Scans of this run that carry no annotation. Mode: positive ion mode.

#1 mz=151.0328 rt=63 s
66.0181,309
67.9369,104
68.9814,143
82.0129,236
86.9922,320
96.9893,112
100.0244,582
105.0028,999
110.0077,346
111.0089,261
112.0050,69
116.9767,71
118.0343,860
120.0321,141
123.0132,636
128.0182,375
146.0287,515
147.0315,150

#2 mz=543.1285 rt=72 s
122.9241,259
169.9632,60
224.9871,73
273.9417,73
284.9278,63
322.8534,88
324.8548,54
336.8388,125
381.0834,71
383.0910,52
389.8362,69
408.8553,58
424.9499,76
438.8708,60
483.1853,60
485.3729,76
496.9695,65
543.1337,999

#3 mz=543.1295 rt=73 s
106.9481,82
122.9246,175
236.9098,78
273.0084,73
305.9016,80
306.9427,93
310.9836,73
322.8729,69
374.9805,53
449.0164,55
513.0290,82
543.1295,999

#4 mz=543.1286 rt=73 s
190.9130,60
290.8474,61
322.8610,65
323.8690,45
381.0730,116
383.0857,41
387.0898,45
390.8419,69
402.0706,61
405.8722,50
434.6675,61
484.0199,56
501.0239,56
541.1365,60
543.1351,999

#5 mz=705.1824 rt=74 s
123.0047,66
201.0146,66
204.8684,64
246.0544,81
248.9669,58
257.0549,64
264.8615,70
275.0643,76
306.8297,87
365.1040,76
400.9360,70
423.0747,124
425.1218,95
527.1392,74
543.0525,60
543.1402,200
545.1564,87
705.1906,999

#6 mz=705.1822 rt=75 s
185.0256,75
245.0512,50
275.0632,144
336.9320,45
365.0956,120
383.1000,47
423.0764,47
424.0862,59
445.6582,59
455.1393,80
543.1332,142
544.1191,47
545.1420,50
565.9129,47
571.9548,57
572.0825,42
681.9924,47
705.1848,999

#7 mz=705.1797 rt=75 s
245.0526,116
275.0649,66
276.0650,52
289.9623,74
296.8789,55
305.0552,66
324.9702,68
365.0916,55
383.1046,63
405.8704,68
423.0962,63
424.8142,63
460.9627,72
465.0034,87
543.1310,190
545.1310,85
620.3915,57
705.1832,999

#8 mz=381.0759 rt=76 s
97.0247,65
130.9296,74
158.9434,49
189.0018,41
198.0078,80
201.0137,44
209.9853,67
240.0232,90
249.0363,77
264.9471,39
272.0674,72
292.0564,47
367.3411,34
381.0796,999

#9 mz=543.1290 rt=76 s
94.9304,48
122.9234,27
182.9980,33
213.0043,45
219.0241,27
237.9117,29
261.0237,25
267.0574,30
356.9398,27
381.0890,42
382.0354,41
383.0865,25
403.0625,19
454.9303,30
513.1630,25
543.1299,999

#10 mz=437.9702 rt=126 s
69.9498,203
101.9759,293
102.9947,165
111.9601,329
115.9563,331
129.9710,324
130.9785,217
131.9498,289
132.9566,250
145.9638,162
149.9593,169
155.9502,312
173.9601,162
201.9560,999
219.9678,443
329.9635,286
347.9748,188
393.9818,205

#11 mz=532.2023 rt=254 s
69.0319,94
85.0280,149
121.0300,76
121.0731,80
143.0561,90
145.0514,57
146.0667,64
150.8488,71
163.0733,73
173.0569,132
191.0702,999
192.0715,281
215.0748,54
317.1067,73
353.1270,57
353.1503,54
354.1279,97
433.9302,99

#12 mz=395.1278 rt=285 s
68.9970,91
100.1120,80
121.0600,76
125.0614,80
152.9252,76
161.0609,99
217.0440,70
235.0583,999
235.0909,82
335.1017,70
364.1089,65
365.1236,85
395.1305,315

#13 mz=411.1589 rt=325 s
173.0574,72
211.0718,60
309.0013,47
322.0846,51
409.1831,49
411.1611,999

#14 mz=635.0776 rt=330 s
139.0415,112
204.9650,120
301.9853,215
317.0092,114
318.0198,196
321.0230,112
329.0255,114
343.9971,999
345.0034,697
346.0016,174
347.0146,188
357.0066,144
362.0041,120
364.0273,125
483.0391,275
496.0380,229
497.0570,114
500.0366,237

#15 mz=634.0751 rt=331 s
224.9861,63
314.9983,191
317.0109,149
326.9911,160
331.7156,87
342.9915,65
343.9985,999
345.0055,260
357.0249,85
363.0167,68
464.0163,97
480.0164,68
482.0352,72
483.0334,137
484.0319,97
496.0494,65
497.0469,72
500.0513,106

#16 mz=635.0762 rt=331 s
121.9786,83
123.0427,105
211.9817,121
300.0052,85
321.0128,83
324.9875,96
326.9984,107
343.9964,999
345.0088,188
346.0091,96
347.0063,83
347.4271,98
374.1027,80
478.0154,107
482.0295,139
483.0397,96
483.0659,87
496.0542,101

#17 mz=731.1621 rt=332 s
132.8577,156
152.9679,118
153.0176,999
154.0210,118
253.0420,129
259.0597,186
271.0599,547
283.0564,170
291.0883,175
303.0465,246
343.0517,137
345.0303,131
409.0994,115
410.0893,123
411.1042,296
441.0804,115
442.1282,129
731.1657,142

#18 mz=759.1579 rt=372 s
184.9495,98
261.9849,124
263.0025,209
272.9922,191
300.9997,104
302.9938,497
305.0140,146
306.0142,138
315.9985,90
325.0061,92
329.0074,177
341.0106,409
359.0153,171
407.0405,999
408.0465,319
417.0471,168
435.0562,231
597.0981,209

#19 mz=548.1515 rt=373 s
69.0332,104
81.0347,63
85.0291,125
97.0278,66
98.9737,63
127.0400,115
182.0393,82
191.0663,98
227.0023,67
229.0154,282
247.0245,158
265.0401,128
277.0642,245
307.0507,60
313.0374,94
372.0966,999
374.0937,66
391.0673,83

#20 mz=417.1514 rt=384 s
91.1238,75
118.8514,119
123.0427,106
124.0506,79
147.0761,95
155.0603,323
165.0187,134
167.0686,999
168.0730,202
173.0592,97
181.0502,139
181.0931,81
235.0914,66
247.0796,59
260.9701,88
323.0885,64
387.1463,156
417.1531,207

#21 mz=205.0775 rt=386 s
79.0526,30
84.9828,47
104.0484,31
106.0641,207
107.0673,77
131.0595,91
131.0818,63
132.0665,33
136.0233,71
163.0299,312
164.0400,999
164.0613,56
165.0430,125
166.0486,67
181.0467,31
205.0784,45

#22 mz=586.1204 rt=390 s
73.9776,133
123.0452,241
124.0462,98
139.0376,201
147.0445,223
153.0172,999
153.0381,88
154.0190,153
163.0369,103
171.0320,103
283.0592,100
306.0774,98
339.0146,163
349.0698,90
358.0720,110
393.0699,143
436.1173,93
571.1234,98

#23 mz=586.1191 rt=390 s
123.0434,306
127.0386,94
139.0401,157
153.0189,999
153.0438,104
163.0364,125
188.0070,88
191.0320,102
203.0354,123
229.0460,76
243.0437,80
247.0577,121
255.0482,80
269.0431,100
283.0591,210
284.0353,92
305.0718,78
349.0712,102

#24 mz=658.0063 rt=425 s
357.9685,60
367.9775,73
374.9813,73
375.9776,84
386.9771,62
388.9685,113
391.9948,104
392.9825,64
394.9868,60
508.9696,86
509.9865,53
612.9963,73
628.0087,69
629.0027,64
630.6199,64
640.3015,64
656.0019,69
658.0071,999

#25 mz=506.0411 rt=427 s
113.0233,227
137.0261,112
159.0254,107
227.0311,110
257.0385,93
303.0505,999
304.0543,274
356.9600,167
372.9748,90
374.9783,391
376.9851,120
377.0218,96
384.9760,126
392.9909,118
394.9947,90
452.9757,107
453.0021,112
470.1105,93

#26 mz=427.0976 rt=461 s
132.0901,49
137.0193,89
139.0397,999
163.0462,152

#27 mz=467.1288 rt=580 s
111.0186,103
123.0421,71
138.0576,114
139.0390,999
177.0526,290
193.0834,87
273.0713,54
291.8315,65
342.6514,68
356.7843,73
441.9566,54

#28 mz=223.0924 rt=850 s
61.0541,49
65.0378,133
67.9335,58
95.0641,54
113.9613,48
121.0388,144
122.0455,55
126.9715,49
149.0231,999
150.0275,88
156.9834,72
177.0566,132
207.0775,57
208.0338,90
214.9841,72

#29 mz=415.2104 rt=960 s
91.0797,102
119.0865,999
120.0856,69
126.9802,79
267.0633,102
413.3582,72

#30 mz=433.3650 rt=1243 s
84.9629,51
89.0563,93
95.0857,120
117.9975,39
123.0795,177
123.1139,66
133.0995,74
151.0514,82
151.0753,999
151.1199,72
177.0830,58
179.1787,47
191.1079,165
205.1189,70
217.1547,68
402.9543,97
433.3616,51

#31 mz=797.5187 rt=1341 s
123.1048,68
129.0532,70
147.0620,42
151.1105,62
215.0221,89
261.2207,85
335.2513,197
361.2089,51
476.2349,62
496.6748,110
497.3124,70
499.9654,51
519.2882,420
520.2969,119
521.3055,78
522.3150,95
797.5201,999

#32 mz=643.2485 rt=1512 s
45.0361,113
57.0321,94
89.0607,98
113.1064,110
156.9890,91
256.2291,65
283.1163,62
291.2033,86
325.1656,70
383.2057,72
516.0386,72
551.2569,115
612.2347,50
641.2245,67
643.2551,999

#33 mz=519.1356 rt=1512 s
73.0464,192
73.0701,152
91.0560,323
147.0654,577
149.0431,342
167.0530,192
168.0537,104
207.0278,155
265.0173,152
281.0502,999
282.0525,184
285.0101,107
299.0600,596
301.0625,112
341.0197,190
359.1500,110
415.0369,160
505.1200,155

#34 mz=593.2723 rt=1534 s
57.0819,74
69.0680,50
77.0053,55
83.0844,56
223.0633,57
434.2551,52
446.2090,69
447.2193,122
460.2251,154
461.2250,182
463.2231,73
487.2824,50
493.2652,59
505.2262,63
520.2308,50
533.2568,766
534.2659,215
593.2783,999

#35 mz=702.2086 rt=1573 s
73.0473,744
91.0589,273
147.0637,198
167.0563,247
207.0329,292
223.0638,537
225.0412,297
267.0014,240
281.0513,276
282.0503,191
297.0849,285
355.0706,587
356.0719,358
371.1030,999
372.1025,455
429.0960,297
445.1188,438
447.1176,186

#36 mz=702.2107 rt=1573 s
73.0466,876
149.0464,345
207.0332,302
223.0628,956
266.9977,999
281.0503,747
285.0109,408
297.0799,297
342.0181,310
355.0675,634
356.0735,425
359.0252,214
371.0985,984
372.1010,304
373.0958,254
429.0898,443
431.0843,224
445.1168,606

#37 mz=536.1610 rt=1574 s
73.0468,423
91.0598,191
147.0632,267
148.0639,170
149.0447,667
221.0857,191
281.0508,999
281.2984,176
282.0520,181
282.2785,548
283.0273,168
283.0524,228
299.0656,486
301.0583,242
341.0192,199
342.0179,176
503.1029,490
504.1135,256

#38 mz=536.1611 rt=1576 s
73.0467,432
91.0572,164
147.0649,356
149.0448,314
167.0542,254
207.0286,114
265.0215,120
281.0506,999
282.0505,303
282.2786,286
299.0618,543
326.9672,285
344.9739,125
415.0362,156
503.1071,245
504.1153,133
519.1481,113
536.1653,138

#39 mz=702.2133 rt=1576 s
73.0464,618
223.0623,430
266.9984,385
267.9984,155
281.0515,253
282.0503,203
285.0101,176
297.0794,181
299.0655,147
341.0157,280
355.0705,584
356.0688,225
359.0276,141
371.1000,999
372.1024,213
373.0977,150
429.0894,258
445.1176,590

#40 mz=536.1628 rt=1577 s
73.0470,279
147.0665,324
149.0449,480
150.0424,99
221.0837,235
281.0518,999
282.0536,251
282.2794,506
283.0452,128
299.0627,683
300.0616,149
326.9673,149
344.9794,99
415.0365,194
503.1119,330
504.1112,121
505.1069,103
519.1409,135

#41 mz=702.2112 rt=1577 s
73.0467,568
149.0440,290
207.0331,214
223.0634,878
224.0629,215
266.9986,622
281.0494,594
282.0518,208
285.0116,240
299.0614,276
341.0173,430
355.0692,839
356.0705,287
371.1011,999
372.1028,346
373.1000,271
429.0893,420
445.1238,488

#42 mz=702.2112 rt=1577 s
73.0463,612
91.0571,212
207.0323,249
223.0631,754
266.9984,365
281.0520,480
297.0832,191
299.0631,243
341.0168,456
355.0709,517
356.0693,227
359.0260,200
371.1021,999
372.1035,445
373.1010,175
429.0882,307
445.1189,477
446.1184,174

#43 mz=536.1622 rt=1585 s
73.0465,366
91.0572,98
147.0655,386
149.0449,363
167.0521,120
207.0333,116
265.0161,102
281.0504,999
282.0501,205
282.2802,305
283.0493,126
299.0607,547
326.9655,122
341.0189,101
415.0380,197
503.1075,283
504.1071,136
519.1357,116

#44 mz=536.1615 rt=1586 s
73.0465,528
91.0576,236
147.0658,454
149.0453,544
167.0549,128
225.0441,115
265.0229,153
281.0505,999
282.0522,249
282.2776,233
283.0517,170
299.0618,612
300.0600,124
326.9644,215
341.0202,159
415.0351,202
503.1077,231
504.1070,149

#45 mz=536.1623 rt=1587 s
73.0464,494
147.0649,414
149.0446,332
167.0551,279
207.0320,100
221.0820,98
265.0168,136
281.0501,999
281.2929,114
282.0500,135
282.2793,225
283.0517,107
299.0612,362
326.9629,147
344.9768,119
415.0382,229
503.1058,273
504.1082,101

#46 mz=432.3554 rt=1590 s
49.0190,63
81.0708,53
95.0869,50
119.9314,53
123.0792,164
137.0601,76
149.0963,52
150.0658,61
151.0747,999
162.0664,52
165.0905,156
167.0713,86
177.0921,122
180.0509,50
191.1086,147
192.1082,52
205.1248,67
432.3578,232

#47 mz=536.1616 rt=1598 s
73.0468,199
91.0563,132
147.0652,400
149.0441,253
167.0540,110
207.0311,126
281.0517,999
281.2941,143
282.0504,191
282.2785,620
283.0513,98
299.0629,332
326.9675,160
359.0314,110
415.0408,109
503.1101,226
504.1114,116
536.1652,137

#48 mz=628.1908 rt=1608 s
73.0467,400
149.0462,127
207.0320,369
223.0625,767
225.0431,311
266.9996,506
281.0503,654
283.0499,181
285.0102,257
297.0833,226
299.0656,257
341.0134,163
355.0698,535
356.0735,225
371.1016,999
372.1013,490
373.0994,371
445.1238,310

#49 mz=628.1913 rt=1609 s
73.0464,736
91.0574,234
207.0320,351
223.0633,940
225.0443,328
266.9998,570
281.0506,604
283.0474,175
285.0074,273
297.0836,222
299.0588,236
341.0139,177
355.0714,562
371.1015,999
372.1051,383
373.0975,194
445.1190,394
446.1193,186

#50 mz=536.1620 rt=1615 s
73.0469,179
109.1153,90
147.0691,314
149.0423,241
167.0543,117
183.0655,95
207.0273,179
223.0596,91
240.0999,121
281.0510,495
281.2997,106
282.0532,168
282.2780,999
299.0653,272
299.3031,237
415.0352,122
503.1063,128
505.1014,108

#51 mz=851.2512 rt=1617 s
73.0454,253
147.0646,127
223.0615,309
267.0014,231
281.0500,297
282.0498,166
297.0840,143
299.0630,291
341.0162,392
342.0206,141
355.0692,999
356.0699,500
357.0700,191
359.0292,218
371.1005,649
372.0993,338
429.0937,188
445.1183,388

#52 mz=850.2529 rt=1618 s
73.0471,95
223.0631,391
266.9976,92
281.0504,343
299.0600,127
341.0186,212
355.0696,999
356.0681,352
357.0725,117
359.0284,205
371.0975,519
372.1016,191
429.0868,149
430.0896,91
445.1208,356
447.1077,119
463.1295,92
800.0789,98

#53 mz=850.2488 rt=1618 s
207.0336,178
223.0645,195
224.0655,100
225.0433,99
266.9997,95
281.0494,370
282.0496,148
299.0611,148
300.0631,147
341.0155,295
355.0704,999
356.0712,286
357.0654,142
371.1031,482
373.0945,103
429.0879,107
431.0949,95
445.1185,135

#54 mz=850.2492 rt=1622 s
73.0466,242
221.0840,143
223.0644,287
266.9990,231
281.0523,273
285.0079,201
297.0820,168
299.0623,165
341.0167,351
355.0692,999
356.0706,341
357.0665,151
359.0305,141
371.1005,542
372.1040,166
429.0917,133
445.1185,227
446.1261,131

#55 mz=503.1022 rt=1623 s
53.0501,98
73.0468,148
89.0788,113
116.9730,109
147.0650,172
149.0440,314
151.0946,124
167.0571,201
239.0934,120
248.9828,96
265.0185,131
266.0249,161
281.0513,999
282.0522,229
283.0289,111
286.0324,102
299.0640,419
345.9777,111

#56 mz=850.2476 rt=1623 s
73.0467,115
223.0636,382
266.9993,174
281.0508,370
297.0819,100
299.0634,136
341.0176,229
355.0686,999
356.0718,187
357.0674,199
359.0284,212
371.1023,366
372.1008,190
373.0974,131
429.0899,133
430.0887,83
445.1230,214
446.1216,94

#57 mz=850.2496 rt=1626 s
223.0620,374
267.0002,191
281.0520,296
282.0504,181
285.0089,149
297.0824,136
299.0623,192
341.0175,435
355.0692,999
356.0726,156
357.0671,152
359.0279,237
371.1012,530
372.0997,157
373.0993,122
429.0883,156
445.1208,337
446.1193,153

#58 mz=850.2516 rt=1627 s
73.0470,164
147.0653,137
223.0625,327
267.0009,164
281.0502,293
282.0503,90
285.0087,129
299.0646,96
341.0183,280
342.0192,123
355.0702,999
356.0701,244
359.0265,128
371.1003,466
372.1015,162
373.1002,98
429.0913,153
445.1219,229

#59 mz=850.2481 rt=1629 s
147.0659,144
149.0442,120
167.0569,137
223.0621,401
266.9977,135
281.0504,178
285.0097,144
297.0794,183
299.0620,225
341.0168,265
355.0692,999
356.0697,382
357.0666,154
359.0302,182
371.0994,643
372.0997,199
373.0953,128
445.1196,302

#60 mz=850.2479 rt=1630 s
73.0463,244
223.0637,225
266.9973,250
281.0520,418
282.0510,120
285.0111,177
297.0827,106
341.0182,217
342.0151,130
355.0690,999
356.0734,268
357.0664,220
359.0276,149
371.1020,393
372.1006,181
429.0887,143
445.1197,249
519.1373,104

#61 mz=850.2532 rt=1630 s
73.0463,248
149.0444,109
223.0626,365
281.0500,336
282.0540,105
283.0457,109
285.0120,95
341.0168,207
355.0692,999
356.0711,290
357.0703,177
359.0239,215
360.0231,90
371.1006,612
372.0993,179
373.0977,150
429.0883,114
445.1238,110

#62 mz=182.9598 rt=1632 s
57.9340,148
93.9553,78
96.9366,312
96.9714,188
99.9352,77
102.9485,105
116.9721,285
117.9796,999
125.9514,118
126.9675,144
127.9754,148
130.9789,91
132.9576,130
135.9554,78
140.9603,96
155.9695,67
158.9816,87
179.9774,69

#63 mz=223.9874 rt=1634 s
67.9347,182
68.9338,139
95.0604,210
96.9370,520
114.9491,161
116.9733,222
132.9564,224
138.9719,151
141.9327,219
142.9362,137
155.9731,428
156.9782,255
159.9445,163
169.9411,161
177.9558,999
178.9555,224
200.9706,378
207.1845,180

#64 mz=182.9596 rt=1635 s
57.9366,181
67.9337,160
96.9377,138
101.9384,126
103.9488,131
112.9663,148
114.9828,128
116.9709,999
117.9786,742
120.9559,172
126.9675,198
127.9754,254
132.9572,167
135.9877,143
142.9670,145
143.9593,247
148.9524,131
155.9743,491

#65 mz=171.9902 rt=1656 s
69.9353,127
71.9295,493
72.9363,554
81.9411,151
84.9608,162
88.0101,111
90.9037,209
90.9469,164
102.9487,111
107.9517,122
110.1134,106
112.9737,122
119.9694,117
125.9598,496
130.9671,405
131.9743,249
132.9703,117
148.9765,999

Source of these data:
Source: Nepenthes x ventrata
Mass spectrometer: Bruker Daltonics maXis series
Study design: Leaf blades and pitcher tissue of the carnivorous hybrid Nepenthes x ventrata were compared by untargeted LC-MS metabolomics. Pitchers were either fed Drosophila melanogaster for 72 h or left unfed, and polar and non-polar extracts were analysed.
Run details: treatment: untreated (no prey); material: leaf blade; time: 72 h; extract: polar (methanol buffer); method: diluted 1:10 injection, positive mode
Study: MetaboLights MTBLS1783 - GNPS Metabolomics Analysis Reveals Tissue-Specific Metabolite Compositions in Leaf Blade and Traps of Carnivorous Nepenthes Plants.
